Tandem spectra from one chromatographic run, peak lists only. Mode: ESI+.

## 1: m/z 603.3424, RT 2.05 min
(129.1043 6%)
(136.0759 9%)
(147.0779 9%)
(169.1324 15%)
(180.0923 4%)
(197.1274 21%)
(198.1302 6%)
(211.1409 4%)
(215.1415 9%)
(227.1035 6%)
(229.1540 7%)
(233.1308 13%)
(237.1265 4%)
(242.1336 4%)
(244.1307 100%)
(245.1296 18%)
(246.0916 3%)
(261.1373 5%)
(284.1559 4%)
(312.1581 3%)
(326.1746 4%)
(342.1878 4%)
(344.1548 4%)
(360.1884 6%)
(394.7978 4%)
(407.1918 18%)
(457.2446 6%)
(504.2473 5%)

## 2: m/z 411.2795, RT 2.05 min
(70.0679 5%)
(116.0663 4%)
(120.0917 4%)
(135.0962 6%)
(138.1282 4%)
(143.0783 6%)
(151.0387 4%)
(152.0352 5%)
(155.0839 4%)
(171.1481 14%)
(172.1547 4%)
(179.0556 4%)
(199.1407 7%)
(211.0886 5%)
(213.1235 100%)
(214.1252 13%)
(215.1454 7%)
(221.1799 4%)
(229.1562 3%)
(245.1233 5%)
(291.0304 4%)
(298.1191 4%)
(311.2128 4%)
(312.1850 11%)
(315.1155 4%)
(333.1180 3%)
(373.1799 4%)
(409.1997 3%)

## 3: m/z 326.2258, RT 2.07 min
(70.0670 25%)
(86.0963 16%)
(98.0594 14%)
(116.0728 14%)
(120.0795 3%)
(137.0737 3%)
(146.0316 3%)
(172.0411 14%)
(173.0542 3%)
(178.0333 3%)
(181.0900 3%)
(183.1488 25%)
(184.0654 3%)
(190.0334 7%)
(199.1172 4%)
(208.1089 8%)
(210.1010 3%)
(211.0882 3%)
(213.0005 3%)
(213.1242 100%)
(214.1240 16%)
(215.1365 10%)
(221.1794 4%)
(227.1052 3%)
(229.1552 11%)
(255.1119 3%)
(276.1768 8%)
(296.1518 3%)

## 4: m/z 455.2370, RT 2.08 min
(86.0974 9%)
(110.0702 8%)
(131.0814 10%)
(151.0854 10%)
(152.0742 9%)
(167.0786 32%)
(181.0941 17%)
(183.1068 9%)
(195.0830 9%)
(197.0591 8%)
(202.1286 9%)
(211.1463 21%)
(213.1019 9%)
(215.1393 100%)
(215.2104 11%)
(216.1428 21%)
(217.1022 9%)
(227.1052 14%)
(229.1236 9%)
(240.1291 10%)
(241.0782 15%)
(243.1242 13%)
(244.1259 11%)
(268.0900 11%)
(309.2028 8%)
(360.1932 10%)
(381.7607 14%)
(383.1443 9%)

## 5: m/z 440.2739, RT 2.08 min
(70.0666 26%)
(86.0974 12%)
(87.0581 10%)
(116.0698 16%)
(167.0792 42%)
(168.0847 12%)
(169.1323 12%)
(172.1247 9%)
(183.1469 33%)
(184.1097 16%)
(195.0796 14%)
(196.0664 18%)
(211.1444 74%)
(212.1039 100%)
(213.0945 37%)
(229.1537 67%)
(230.1204 26%)
(231.1039 9%)
(244.1668 23%)
(264.1242 13%)
(286.1613 11%)
(309.1446 13%)
(310.1393 17%)
(325.1848 17%)
(326.2013 26%)
(327.1688 46%)
(328.1685 16%)
(354.6862 10%)

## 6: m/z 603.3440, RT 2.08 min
(70.0678 3%)
(130.0506 3%)
(136.0726 7%)
(137.0752 4%)
(147.0763 13%)
(167.0781 3%)
(169.1374 11%)
(197.1291 18%)
(201.1331 2%)
(215.1357 2%)
(227.1006 7%)
(233.1326 9%)
(244.1314 100%)
(245.1291 16%)
(246.1399 3%)
(261.1216 13%)
(326.1673 2%)
(342.1868 2%)
(358.1767 4%)
(360.1892 7%)
(361.1928 3%)
(407.1872 10%)
(408.1969 3%)
(441.2329 3%)
(457.2561 4%)
(504.2439 6%)
(505.2425 3%)
(586.2819 2%)

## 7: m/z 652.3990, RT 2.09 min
(86.0974 3%)
(177.1022 2%)
(181.0996 5%)
(195.1146 8%)
(208.1066 16%)
(209.1007 5%)
(211.1463 4%)
(213.1264 3%)
(217.1183 30%)
(218.1235 3%)
(226.1170 6%)
(276.1714 7%)
(294.1873 3%)
(296.1693 5%)
(314.1713 100%)
(315.1766 15%)
(316.1774 3%)
(321.1898 9%)
(322.1792 13%)
(332.1409 2%)
(339.2015 20%)
(340.2093 9%)
(391.2369 6%)
(419.2335 4%)
(427.2545 7%)
(436.2538 3%)
(634.3506 13%)
(635.3555 7%)

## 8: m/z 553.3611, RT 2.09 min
(110.0769 7%)
(147.0760 29%)
(159.0696 5%)
(169.1358 7%)
(181.0941 5%)
(183.1534 8%)
(184.1086 6%)
(196.0761 6%)
(200.1129 5%)
(211.1458 54%)
(212.1124 16%)
(213.1140 11%)
(215.1450 6%)
(227.1124 5%)
(229.1541 7%)
(230.1929 5%)
(244.1311 100%)
(245.1287 5%)
(282.2140 6%)
(310.2124 7%)
(322.1117 6%)
(333.7109 5%)
(342.1707 7%)
(343.1980 5%)
(408.2791 5%)
(425.2246 5%)
(435.2324 5%)
(466.7938 5%)

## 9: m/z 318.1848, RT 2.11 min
(70.0665 29%)
(73.0764 6%)
(81.0694 6%)
(84.0807 22%)
(102.0922 29%)
(115.0400 9%)
(120.0810 13%)
(123.1161 8%)
(125.0766 6%)
(128.1066 15%)
(129.1067 9%)
(142.0840 7%)
(147.1113 6%)
(153.1041 19%)
(176.1064 7%)
(181.0927 14%)
(188.0735 6%)
(204.1181 7%)
(217.1369 14%)
(226.1588 10%)
(227.1229 45%)
(244.1627 13%)
(245.1604 6%)
(255.1194 8%)
(256.1171 7%)
(283.1515 9%)
(300.1718 100%)
(301.1755 31%)

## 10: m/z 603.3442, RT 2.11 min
(130.0532 2%)
(136.0758 8%)
(147.0775 15%)
(169.1341 15%)
(170.1382 2%)
(197.1293 17%)
(227.1034 6%)
(233.1301 7%)
(244.1321 100%)
(245.1331 11%)
(261.1242 9%)
(360.1938 5%)
(407.1909 9%)
(504.2445 7%)

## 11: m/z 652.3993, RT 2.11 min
(180.1117 2%)
(181.0967 7%)
(183.1499 4%)
(195.1154 2%)
(207.1025 3%)
(208.1077 15%)
(209.0925 6%)
(211.1424 4%)
(217.1189 28%)
(218.1251 3%)
(226.1214 7%)
(276.1716 7%)
(294.1815 3%)
(296.1642 3%)
(314.1734 100%)
(315.1768 12%)
(321.1941 7%)
(322.1778 10%)
(339.2038 24%)
(340.2022 3%)
(391.2342 3%)
(419.2292 3%)
(427.2515 6%)
(436.2620 2%)
(634.3557 11%)
(635.3584 3%)

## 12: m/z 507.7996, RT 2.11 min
(110.0743 16%)
(155.0978 16%)
(181.0972 17%)
(191.0807 26%)
(199.1129 10%)
(208.1109 24%)
(217.1202 100%)
(226.1171 12%)
(235.1214 16%)
(237.1194 19%)
(266.1283 44%)
(267.1277 12%)
(300.1450 10%)
(314.1720 58%)
(315.1779 11%)
(318.1552 13%)
(327.1657 24%)
(328.1744 16%)
(337.1924 10%)
(345.1617 15%)
(346.1512 20%)
(363.1801 34%)
(364.1785 13%)
(446.2227 12%)
(473.2252 13%)
(474.2098 27%)
(475.2170 10%)
(491.2348 21%)

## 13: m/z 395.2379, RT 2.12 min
(70.0672 46%)
(110.0724 45%)
(120.0813 28%)
(130.0473 11%)
(138.0681 12%)
(155.0927 79%)
(156.1029 10%)
(159.0777 10%)
(185.0815 10%)
(207.1251 13%)
(211.1439 11%)
(217.1202 39%)
(220.1192 14%)
(221.1023 22%)
(229.1559 16%)
(235.0207 10%)
(235.1086 28%)
(245.1187 55%)
(249.0965 34%)
(252.1743 16%)
(266.1250 100%)
(267.1248 19%)
(296.1584 17%)
(314.1730 16%)
(318.1547 11%)
(328.1353 13%)
(339.1840 12%)
(363.1757 13%)

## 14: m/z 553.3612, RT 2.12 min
(147.0780 17%)
(183.1494 25%)
(197.1327 6%)
(198.1254 5%)
(201.1265 3%)
(211.1449 42%)
(212.1019 12%)
(213.0930 4%)
(226.1282 5%)
(227.1035 5%)
(229.1568 9%)
(230.1141 5%)
(239.1356 4%)
(244.1312 100%)
(245.1302 16%)
(246.0619 4%)
(264.1288 5%)
(279.1388 4%)
(310.2050 6%)
(315.1770 5%)
(326.2018 3%)
(327.1689 3%)
(343.1943 4%)
(387.4484 3%)
(390.3268 4%)
(440.2445 3%)
(441.2543 3%)
(508.2447 3%)

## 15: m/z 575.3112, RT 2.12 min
(98.0599 14%)
(120.0829 35%)
(126.0517 14%)
(143.0857 8%)
(147.0714 19%)
(171.0670 8%)
(192.0893 9%)
(198.1237 12%)
(207.0884 9%)
(208.0961 8%)
(211.1439 10%)
(213.0898 10%)
(217.1286 83%)
(218.1354 15%)
(223.1461 13%)
(226.1181 64%)
(229.1623 16%)
(230.1139 39%)
(234.1185 16%)
(244.1293 22%)
(245.1295 100%)
(265.0997 8%)
(305.1813 8%)
(323.1767 13%)
(331.1679 83%)
(341.1811 11%)
(428.2183 76%)
(429.2218 11%)

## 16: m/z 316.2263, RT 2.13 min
(68.0553 7%)
(70.0697 13%)
(71.0735 6%)
(81.0694 6%)
(84.0841 11%)
(102.0922 24%)
(115.0400 16%)
(120.0810 15%)
(125.0749 14%)
(128.1047 15%)
(129.1041 13%)
(130.0800 10%)
(147.1141 9%)
(148.1179 11%)
(153.0985 27%)
(173.1297 13%)
(186.0945 9%)
(203.1080 9%)
(209.1086 14%)
(217.1362 13%)
(218.1378 11%)
(227.1197 35%)
(244.1677 16%)
(245.1658 12%)
(255.1228 12%)
(282.1606 8%)
(300.1734 100%)
(301.1725 13%)

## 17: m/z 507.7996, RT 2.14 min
(70.0657 13%)
(101.0708 11%)
(110.0728 25%)
(155.0921 25%)
(181.1016 18%)
(191.0814 33%)
(192.0850 13%)
(195.1140 19%)
(208.1108 18%)
(209.0939 23%)
(217.1193 100%)
(235.1175 19%)
(237.1165 15%)
(246.1194 26%)
(266.1264 45%)
(314.1731 64%)
(315.1782 13%)
(327.1593 11%)
(328.1730 20%)
(345.1636 43%)
(346.1604 30%)
(347.1633 12%)
(363.1756 36%)
(364.1756 13%)
(391.1716 11%)
(473.2320 29%)
(474.2089 49%)
(491.2398 11%)

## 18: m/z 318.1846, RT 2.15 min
(70.0671 31%)
(81.0717 7%)
(83.0672 7%)
(84.0813 25%)
(86.0975 7%)
(102.0951 31%)
(120.0842 9%)
(125.0740 22%)
(129.1024 15%)
(130.0772 11%)
(131.0855 7%)
(147.1168 31%)
(150.0800 7%)
(153.0988 20%)
(154.0988 15%)
(181.0952 40%)
(206.0993 8%)
(217.1387 12%)
(227.1207 55%)
(228.1243 9%)
(244.1652 50%)
(255.1151 23%)
(282.1611 8%)
(283.1370 8%)
(300.1738 100%)
(301.1810 19%)
(304.1694 8%)
(316.2110 9%)

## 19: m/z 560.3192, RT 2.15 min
(70.0673 2%)
(86.0965 3%)
(140.0729 3%)
(168.0692 4%)
(169.0943 3%)
(185.0924 4%)
(203.1049 31%)
(217.1206 100%)
(218.1275 13%)
(231.1003 52%)
(232.1030 4%)
(244.1292 2%)
(245.1184 4%)
(330.2012 7%)
(344.1777 2%)

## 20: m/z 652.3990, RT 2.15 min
(86.0964 4%)
(180.1119 5%)
(181.1010 4%)
(183.1511 7%)
(195.1169 5%)
(198.1247 5%)
(207.0989 6%)
(208.1098 32%)
(209.0987 6%)
(211.1475 6%)
(213.1236 3%)
(217.1193 36%)
(218.1188 3%)
(226.1221 9%)
(276.1715 7%)
(296.1638 3%)
(314.1723 100%)
(315.1746 25%)
(321.1937 7%)
(322.1790 13%)
(323.1804 3%)
(339.2032 30%)
(391.2357 9%)
(419.2349 8%)
(427.2567 4%)
(436.2560 6%)
(634.3641 13%)
(635.3557 5%)

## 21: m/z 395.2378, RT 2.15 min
(110.0740 56%)
(120.0873 15%)
(123.0573 14%)
(155.0937 100%)
(156.0977 13%)
(181.0945 8%)
(193.1069 22%)
(199.1138 9%)
(211.1479 15%)
(217.1159 21%)
(218.1205 15%)
(221.1038 16%)
(226.1270 9%)
(232.1279 8%)
(240.1197 10%)
(245.1206 10%)
(248.1191 14%)
(249.0984 52%)
(266.1266 53%)
(267.1284 13%)
(272.0605 8%)
(276.1720 11%)
(286.1256 8%)
(296.1563 13%)
(304.1583 9%)
(318.1893 8%)
(333.1996 8%)
(357.2846 8%)

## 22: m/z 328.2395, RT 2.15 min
(70.0673 49%)
(86.0965 8%)
(116.0768 6%)
(120.0777 5%)
(130.9285 5%)
(132.1053 5%)
(147.1012 5%)
(169.1312 5%)
(180.1145 8%)
(181.1020 8%)
(182.1425 4%)
(183.1505 70%)
(184.1531 5%)
(191.0399 5%)
(196.1122 8%)
(197.1248 5%)
(201.7668 5%)
(207.1053 5%)
(208.1103 26%)
(213.1260 17%)
(215.1422 32%)
(216.1354 12%)
(229.1575 100%)
(230.1578 12%)
(265.1245 4%)
(276.1722 14%)
(321.1935 9%)
(322.1792 9%)

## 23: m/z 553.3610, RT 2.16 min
(70.0684 3%)
(147.0756 15%)
(183.1508 16%)
(184.1257 3%)
(195.0782 3%)
(197.1285 3%)
(211.1468 22%)
(212.1077 18%)
(213.0951 3%)
(217.1227 3%)
(227.1068 4%)
(229.1548 5%)
(230.1130 4%)
(244.1311 100%)
(245.1344 15%)
(246.1283 3%)
(267.1339 3%)
(292.1981 3%)
(310.2161 4%)
(326.1639 3%)
(327.1668 6%)
(336.0678 2%)
(343.2037 6%)
(440.2549 3%)

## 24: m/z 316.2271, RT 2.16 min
(70.0684 26%)
(71.0638 9%)
(81.0695 9%)
(84.0428 9%)
(102.0938 77%)
(120.0830 19%)
(123.1195 23%)
(125.0720 22%)
(128.1068 17%)
(130.0654 18%)
(147.1141 22%)
(153.1032 18%)
(155.1184 12%)
(181.1023 14%)
(182.0588 9%)
(200.1051 9%)
(201.1245 23%)
(226.1582 10%)
(227.1212 65%)
(228.1206 27%)
(242.1289 10%)
(244.1672 28%)
(255.1144 19%)
(282.1679 10%)
(283.1317 16%)
(300.1723 100%)
(301.1712 15%)
(314.1094 10%)

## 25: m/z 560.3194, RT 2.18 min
(86.0972 5%)
(95.0167 2%)
(140.0729 8%)
(141.0963 4%)
(158.0880 3%)
(168.0670 5%)
(169.0995 4%)
(185.0877 3%)
(203.1052 29%)
(204.1045 2%)
(211.1463 3%)
(217.1201 100%)
(218.1266 14%)
(229.1564 3%)
(231.1003 58%)
(232.0970 5%)
(244.1367 5%)
(245.1163 19%)
(246.1183 4%)
(286.1797 2%)
(316.1690 2%)
(325.6687 2%)
(330.2033 3%)
(344.1849 4%)

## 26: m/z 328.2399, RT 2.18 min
(70.0688 17%)
(71.0692 5%)
(72.0829 10%)
(74.0605 5%)
(87.1000 5%)
(116.0680 13%)
(117.0796 4%)
(148.0692 4%)
(156.1052 5%)
(167.1115 4%)
(169.1340 7%)
(180.1166 5%)
(183.1478 28%)
(184.1469 4%)
(189.1331 5%)
(208.1092 17%)
(212.1458 5%)
(214.1326 5%)
(215.1404 63%)
(216.1446 9%)
(220.1008 6%)
(229.1530 100%)
(230.1577 8%)
(244.1618 5%)
(265.1455 5%)
(276.1720 12%)
(321.1982 5%)
(322.1812 7%)

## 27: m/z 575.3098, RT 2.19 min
(120.0828 77%)
(197.1223 13%)
(198.1210 14%)
(212.0901 12%)
(213.1031 11%)
(215.1456 14%)
(216.1069 28%)
(217.1346 75%)
(218.1381 25%)
(226.1228 51%)
(229.1564 11%)
(231.1580 17%)
(234.1129 23%)
(234.8747 12%)
(242.1588 17%)
(244.1296 17%)
(245.1331 100%)
(246.1312 20%)
(275.8798 13%)
(323.1737 26%)
(331.1624 60%)
(341.1736 10%)
(342.1715 14%)
(387.1859 11%)
(428.2239 85%)
(429.2180 12%)
(430.2301 11%)
(434.1971 10%)

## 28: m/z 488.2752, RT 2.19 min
(86.1014 16%)
(98.0664 9%)
(110.0572 11%)
(116.0748 22%)
(120.0852 51%)
(126.0556 9%)
(147.0798 14%)
(183.1504 18%)
(197.1240 35%)
(200.1045 11%)
(211.1396 14%)
(217.1325 68%)
(227.1059 17%)
(229.1468 10%)
(233.1343 9%)
(243.1288 28%)
(244.1360 74%)
(245.1269 78%)
(246.1337 15%)
(261.1210 11%)
(265.1351 9%)
(286.1690 9%)
(341.1875 100%)
(342.1892 20%)
(401.1303 10%)
(452.7325 9%)
(459.1563 10%)
(486.3579 12%)

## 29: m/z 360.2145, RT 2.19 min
(70.0639 13%)
(71.0638 4%)
(86.0951 5%)
(106.0491 4%)
(120.0848 4%)
(147.1090 5%)
(153.1139 6%)
(155.0882 5%)
(158.1234 4%)
(179.1273 4%)
(180.1140 5%)
(181.1025 8%)
(184.1351 4%)
(189.0805 4%)
(202.1111 5%)
(215.1395 4%)
(217.1402 10%)
(229.1552 100%)
(230.1592 16%)
(233.1391 4%)
(235.1190 5%)
(247.1090 5%)
(248.1268 5%)
(254.1667 4%)
(256.1623 5%)
(277.2260 5%)
(304.1585 5%)
(341.1819 4%)

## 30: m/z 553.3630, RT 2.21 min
(70.0678 5%)
(86.0979 2%)
(126.0573 2%)
(147.0773 17%)
(169.1348 3%)
(183.1495 15%)
(197.1313 2%)
(211.1467 25%)
(212.1465 2%)
(227.1055 7%)
(229.1506 2%)
(244.1317 100%)
(245.1345 10%)
(310.2121 4%)

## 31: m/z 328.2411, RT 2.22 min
(70.0687 23%)
(71.0691 6%)
(72.0809 5%)
(81.0695 3%)
(86.0967 3%)
(110.0972 3%)
(139.1187 3%)
(142.0965 4%)
(148.0336 3%)
(153.0979 3%)
(169.1342 13%)
(183.1505 19%)
(190.0345 3%)
(191.1455 3%)
(192.0277 3%)
(196.0229 3%)
(197.1310 3%)
(208.1106 5%)
(213.1210 4%)
(214.1198 3%)
(215.1400 100%)
(216.1420 13%)
(217.1517 7%)
(227.2400 3%)
(229.1543 47%)
(250.1180 3%)
(274.1354 3%)
(322.1674 3%)

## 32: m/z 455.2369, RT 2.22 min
(70.0679 23%)
(84.0435 21%)
(102.0602 23%)
(116.0747 9%)
(118.0885 10%)
(123.0784 9%)
(143.1164 10%)
(155.0997 8%)
(181.0996 80%)
(183.1134 66%)
(184.1155 23%)
(191.0838 15%)
(201.1244 13%)
(207.0978 14%)
(209.0909 100%)
(211.1333 9%)
(215.1454 9%)
(227.0939 9%)
(227.1611 9%)
(228.0965 8%)
(229.1173 80%)
(311.1508 10%)
(338.1403 18%)
(344.2053 9%)
(352.6610 8%)
(388.1768 8%)
(394.0888 9%)
(420.4545 9%)

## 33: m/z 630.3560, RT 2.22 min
(129.1024 5%)
(147.0784 18%)
(195.1116 2%)
(217.1286 5%)
(222.1269 4%)
(227.1067 4%)
(240.1379 7%)
(244.1302 100%)
(245.1315 10%)
(337.1886 4%)
(359.2118 3%)
(369.1923 5%)
(370.1919 3%)
(387.2074 7%)
(388.2076 3%)
(391.2002 11%)
(392.2060 3%)
(415.2153 3%)
(484.2466 2%)

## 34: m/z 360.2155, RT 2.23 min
(70.0668 32%)
(71.0691 7%)
(86.0975 6%)
(98.1042 6%)
(104.0565 8%)
(120.0846 26%)
(175.1232 7%)
(180.1008 6%)
(181.1007 8%)
(187.0999 12%)
(197.1310 8%)
(201.0999 6%)
(212.1455 8%)
(213.1307 10%)
(216.0906 7%)
(218.1380 7%)
(221.1294 8%)
(225.1407 10%)
(227.1055 7%)
(229.1580 100%)
(230.1582 13%)
(231.1480 6%)
(244.1164 11%)
(247.1118 35%)
(263.1341 7%)
(294.1812 9%)
(307.1445 7%)
(312.1953 17%)

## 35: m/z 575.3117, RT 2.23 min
(98.0600 10%)
(115.0880 15%)
(120.0814 25%)
(126.0519 11%)
(167.0619 9%)
(197.1310 9%)
(211.1475 9%)
(213.1316 12%)
(216.0956 14%)
(217.1350 62%)
(218.1353 12%)
(226.1238 33%)
(229.1495 23%)
(234.1041 11%)
(244.1265 26%)
(245.1271 62%)
(301.1531 8%)
(314.1388 26%)
(328.2267 10%)
(331.1629 100%)
(332.1539 17%)
(341.1814 12%)
(373.1674 13%)
(428.2165 98%)
(429.2159 31%)
(442.2555 13%)
(530.3134 19%)
(575.3187 43%)

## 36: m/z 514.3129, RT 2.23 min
(102.0572 8%)
(132.1005 7%)
(155.0833 42%)
(159.0763 5%)
(169.1345 22%)
(187.0732 22%)
(197.1297 22%)
(198.1365 5%)
(203.0997 5%)
(211.1420 8%)
(229.1603 12%)
(243.1370 30%)
(244.1383 6%)
(254.1589 8%)
(256.1352 17%)
(261.1446 9%)
(284.1244 86%)
(285.1271 14%)
(300.1514 5%)
(302.1387 11%)
(303.1247 4%)
(318.1641 12%)
(355.2003 11%)
(369.2153 6%)
(383.1905 10%)
(397.2044 21%)
(415.2162 100%)
(416.2237 21%)

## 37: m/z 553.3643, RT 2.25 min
(70.0676 2%)
(147.0785 16%)
(169.1342 3%)
(183.1521 14%)
(197.1295 2%)
(211.1469 23%)
(212.1459 2%)
(227.1058 5%)
(244.1335 100%)
(245.1333 11%)
(310.2140 5%)
(343.1993 3%)

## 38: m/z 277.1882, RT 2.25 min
(70.0666 71%)
(72.0828 8%)
(84.0430 23%)
(86.0966 34%)
(98.0588 20%)
(100.0752 9%)
(122.0905 6%)
(130.0514 10%)
(134.1009 7%)
(147.0779 9%)
(156.1095 8%)
(165.1432 10%)
(167.1520 13%)
(169.1338 66%)
(183.1494 100%)
(185.1615 7%)
(194.1237 13%)
(197.1273 14%)
(209.0930 7%)
(211.1468 54%)
(212.1493 13%)
(227.1034 43%)
(228.1730 8%)
(239.0344 6%)
(244.1326 29%)
(245.1365 9%)
(264.2088 12%)
(265.2178 8%)

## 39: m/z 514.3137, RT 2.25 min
(70.0665 11%)
(127.0892 6%)
(132.0993 5%)
(155.0843 35%)
(159.0782 9%)
(169.1357 26%)
(187.0719 10%)
(197.1289 32%)
(198.1360 6%)
(229.1550 5%)
(243.1349 53%)
(244.1345 9%)
(254.1519 8%)
(256.1336 25%)
(261.1468 11%)
(284.1271 100%)
(285.1300 13%)
(300.1624 7%)
(302.1414 5%)
(318.1713 13%)
(355.1996 9%)
(383.1999 7%)
(384.1943 6%)
(397.2113 9%)
(401.1973 4%)
(415.2229 84%)
(416.2271 14%)
(468.2818 4%)

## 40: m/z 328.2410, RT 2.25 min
(70.0672 4%)
(72.0828 3%)
(86.0949 5%)
(99.0090 3%)
(114.0605 3%)
(116.0747 3%)
(120.0148 3%)
(136.0535 2%)
(139.1262 3%)
(142.0889 3%)
(157.0266 3%)
(169.1391 5%)
(172.0497 3%)
(174.0545 4%)
(183.1503 17%)
(184.1608 3%)
(207.1181 2%)
(209.1114 3%)
(211.1502 6%)
(215.1418 100%)
(216.1411 13%)
(224.0344 2%)
(229.1503 13%)
(230.1510 3%)
(233.1778 2%)
(276.1783 4%)
(284.2311 3%)
(322.1664 3%)

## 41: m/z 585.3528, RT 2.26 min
(101.0706 9%)
(115.0901 9%)
(118.0880 18%)
(129.0753 12%)
(167.0866 15%)
(183.1490 62%)
(195.0765 13%)
(198.1269 27%)
(199.1317 17%)
(211.1460 41%)
(213.0865 8%)
(226.1210 90%)
(229.1214 14%)
(230.1199 9%)
(241.0825 12%)
(258.1044 19%)
(321.1863 14%)
(322.1852 9%)
(339.1976 16%)
(355.1634 59%)
(357.1741 23%)
(358.1670 9%)
(375.1865 12%)
(454.2379 10%)
(455.2184 19%)
(468.2516 17%)
(472.2414 100%)
(473.2449 17%)

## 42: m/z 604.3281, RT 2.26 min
(116.0710 8%)
(136.0775 53%)
(169.1341 58%)
(170.1376 10%)
(197.1299 49%)
(198.1317 8%)
(201.1235 10%)
(227.1043 80%)
(228.1014 8%)
(229.1193 11%)
(233.1322 57%)
(234.1336 16%)
(244.1252 11%)
(245.1155 21%)
(261.1251 100%)
(262.1263 28%)
(265.1121 7%)
(298.1812 7%)
(326.1732 78%)
(327.1770 14%)
(342.1825 13%)
(344.1724 7%)
(360.1934 40%)
(361.1974 13%)
(441.2372 25%)
(461.2404 11%)
(489.2360 53%)
(490.2404 15%)

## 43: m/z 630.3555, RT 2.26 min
(147.0796 8%)
(166.0583 3%)
(185.0921 3%)
(211.1441 4%)
(217.1272 7%)
(222.1180 4%)
(227.1017 3%)
(229.1528 6%)
(240.1378 13%)
(244.1310 100%)
(245.1303 9%)
(246.1449 6%)
(269.0828 4%)
(275.1417 3%)
(284.1256 9%)
(304.1755 3%)
(309.1911 3%)
(326.1746 4%)
(328.2268 3%)
(338.6901 3%)
(359.2026 4%)
(369.2036 9%)
(387.2019 6%)
(391.1956 14%)
(415.2078 4%)
(419.1877 5%)
(454.1978 3%)
(485.2564 4%)

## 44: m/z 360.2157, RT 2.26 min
(70.0631 7%)
(104.0597 6%)
(115.0438 3%)
(116.0747 5%)
(120.0777 5%)
(125.0734 3%)
(146.1287 3%)
(169.1029 3%)
(172.1334 3%)
(181.0979 9%)
(183.1545 11%)
(197.1310 3%)
(203.0725 3%)
(209.1391 4%)
(211.1441 3%)
(212.1455 4%)
(215.1080 3%)
(227.0768 3%)
(229.1555 100%)
(230.1526 9%)
(236.1023 4%)
(242.1883 3%)
(247.1123 13%)
(248.1161 3%)
(263.1456 7%)
(287.1182 3%)
(298.1740 3%)
(312.1918 7%)

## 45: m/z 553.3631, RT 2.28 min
(70.0657 3%)
(130.0534 2%)
(147.0770 24%)
(169.1413 2%)
(183.1498 16%)
(184.1425 3%)
(197.1308 6%)
(211.1442 28%)
(212.1141 2%)
(213.1308 3%)
(227.1044 8%)
(229.1567 8%)
(230.1182 2%)
(244.1310 100%)
(245.1300 10%)
(310.2108 5%)
(325.1896 2%)
(343.2004 4%)
(440.2508 4%)

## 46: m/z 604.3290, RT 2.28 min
(116.0720 11%)
(136.0763 45%)
(169.1350 46%)
(197.1284 39%)
(198.1341 6%)
(201.1262 5%)
(209.0918 4%)
(227.1065 74%)
(228.1072 5%)
(229.1205 13%)
(233.1310 58%)
(234.1312 10%)
(245.1171 9%)
(261.1258 100%)
(262.1285 11%)
(314.1837 5%)
(326.1723 73%)
(327.1744 16%)
(332.1974 4%)
(342.1823 9%)
(360.1931 32%)
(361.1954 9%)
(423.2264 5%)
(441.2345 28%)
(442.2442 4%)
(461.2408 13%)
(489.2359 42%)
(490.2374 14%)

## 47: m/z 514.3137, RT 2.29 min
(127.0885 4%)
(132.1015 4%)
(155.0823 36%)
(156.0862 6%)
(159.0816 9%)
(169.1352 17%)
(187.0698 15%)
(197.1316 29%)
(226.1218 4%)
(229.1557 19%)
(243.1360 28%)
(244.1320 4%)
(254.1518 11%)
(256.1322 10%)
(261.1466 13%)
(284.1266 100%)
(285.1273 9%)
(300.1586 7%)
(302.1407 13%)
(303.1451 4%)
(318.1645 11%)
(328.1461 4%)
(355.2015 13%)
(369.2270 4%)
(383.1956 19%)
(397.2157 6%)
(415.2184 85%)
(416.2245 15%)

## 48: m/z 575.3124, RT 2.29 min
(70.0659 8%)
(120.0836 16%)
(126.0519 4%)
(129.0681 5%)
(169.1361 3%)
(195.1170 5%)
(198.1289 3%)
(201.1335 5%)
(216.0998 10%)
(217.1334 65%)
(218.1422 3%)
(226.1190 17%)
(227.1208 8%)
(230.1113 5%)
(234.1140 9%)
(245.1315 39%)
(246.1317 9%)
(314.1310 5%)
(323.1783 7%)
(331.1623 46%)
(332.1735 7%)
(410.2030 3%)
(411.1906 3%)
(428.2134 100%)
(429.2220 8%)
(461.2205 3%)
(470.2409 6%)
(558.2680 4%)

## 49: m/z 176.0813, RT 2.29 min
(92.0518 6%)
(93.0574 2%)
(103.0577 3%)
(116.0494 3%)
(120.0428 8%)
(130.0691 13%)
(131.0674 5%)
(134.0634 2%)
(144.0482 3%)
(158.0596 8%)
(159.0689 100%)
(160.0723 10%)
(162.0596 2%)
(174.0874 4%)

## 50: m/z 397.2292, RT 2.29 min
(70.0655 18%)
(110.0731 8%)
(116.0747 13%)
(117.0726 10%)
(126.0734 9%)
(136.0689 7%)
(139.0586 8%)
(143.1233 20%)
(155.0918 8%)
(168.1594 9%)
(169.0883 9%)
(171.0480 8%)
(171.1147 11%)
(174.0958 14%)
(183.1469 15%)
(188.0825 7%)
(221.1040 7%)
(229.1535 100%)
(230.1607 17%)
(249.0965 14%)
(253.0905 8%)
(266.1245 17%)
(274.1883 8%)
(296.1634 7%)
(303.1364 10%)
(304.1073 11%)
(345.1637 10%)
(381.2760 8%)

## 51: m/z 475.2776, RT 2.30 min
(70.0658 10%)
(72.0828 7%)
(86.0975 10%)
(114.0579 9%)
(116.0729 29%)
(119.0462 7%)
(127.0845 7%)
(136.0767 42%)
(147.0429 6%)
(154.0458 6%)
(169.1344 45%)
(197.1302 93%)
(199.0778 6%)
(227.1729 6%)
(229.1574 15%)
(233.1299 72%)
(234.1341 17%)
(247.1333 8%)
(249.0910 8%)
(261.1228 100%)
(277.1620 7%)
(279.1385 47%)
(338.9483 7%)
(339.1948 7%)
(342.1774 8%)
(349.0318 8%)
(360.1888 13%)
(376.1903 13%)

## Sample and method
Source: Pseudomonas aeruginosa
Acquired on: microTOF LC
Sample: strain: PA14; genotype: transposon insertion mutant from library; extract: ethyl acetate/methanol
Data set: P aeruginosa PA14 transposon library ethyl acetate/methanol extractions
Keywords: proteomics
